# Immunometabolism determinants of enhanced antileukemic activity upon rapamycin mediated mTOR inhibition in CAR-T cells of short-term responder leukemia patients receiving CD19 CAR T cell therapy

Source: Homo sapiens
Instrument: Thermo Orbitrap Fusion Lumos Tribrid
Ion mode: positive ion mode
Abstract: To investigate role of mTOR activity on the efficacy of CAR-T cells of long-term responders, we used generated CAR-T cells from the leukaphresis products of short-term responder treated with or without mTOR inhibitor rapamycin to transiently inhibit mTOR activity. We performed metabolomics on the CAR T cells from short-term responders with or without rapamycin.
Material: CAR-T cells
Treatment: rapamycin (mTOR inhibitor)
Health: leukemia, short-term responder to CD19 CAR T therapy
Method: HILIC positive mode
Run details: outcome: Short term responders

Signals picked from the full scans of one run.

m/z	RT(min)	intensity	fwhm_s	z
262.9816	10.44	7.0e5	3	-
217.1048	10.44	4.7e5	2	-
271.9733	10.44	2.9e5	2	-
292.9601	10.45	1.4e6	3	-
333.1006	10.45	1.3e6	2	-
374.9627	10.45	1.0e6	8	-
297.9887	10.45	7.2e5	2	-
406.0437	10.46	1.1e6	7	-
242.0376	10.46	9.4e5	3	-
244.9539	10.46	9.3e5	7	-
721.0026	10.46	7.6e5	3	-
456.9655	10.46	6.3e5	4	-
178.2870	10.47	1.5e6	6	-
488.0465	10.48	1.3e6	4	-
556.0085	10.48	1.1e6	4	-
761.5188	10.48	1.4e6	5	-
116.0706	10.48	1.4e6	10	-
884.0195	10.48	1.3e6	3	2
597.5124	10.48	1.2e6	5	-
664.9982	10.48	1.2e6	5	-
75.4458	10.48	9.0e5	6	-
87.7513	10.48	7.8e5	7	-
87.7497	10.48	7.5e5	6	-
526.9878	10.48	7.0e5	8	-
84.5573	10.48	6.6e5	4	-
128.7537	10.48	5.8e5	5	-
802.5195	10.49	1.3e6	5	-
570.0496	10.49	1.3e6	5	-
584.9838	10.49	1.0e6	4	-
843.5190	10.49	9.5e5	4	-
108.2505	10.49	8.1e5	6	-
108.2525	10.49	7.8e5	6	-
283.0141	10.49	7.6e5	7	-
747.0015	10.49	7.6e5	5	-
128.7513	10.49	6.5e5	6	-
228.0217	10.49	5.6e5	5	-
720.5171	10.50	1.4e6	4	-
146.0189	10.50	8.8e5	6	-
269.9928	10.50	8.5e5	6	-
284.9932	10.50	5.5e5	7	-
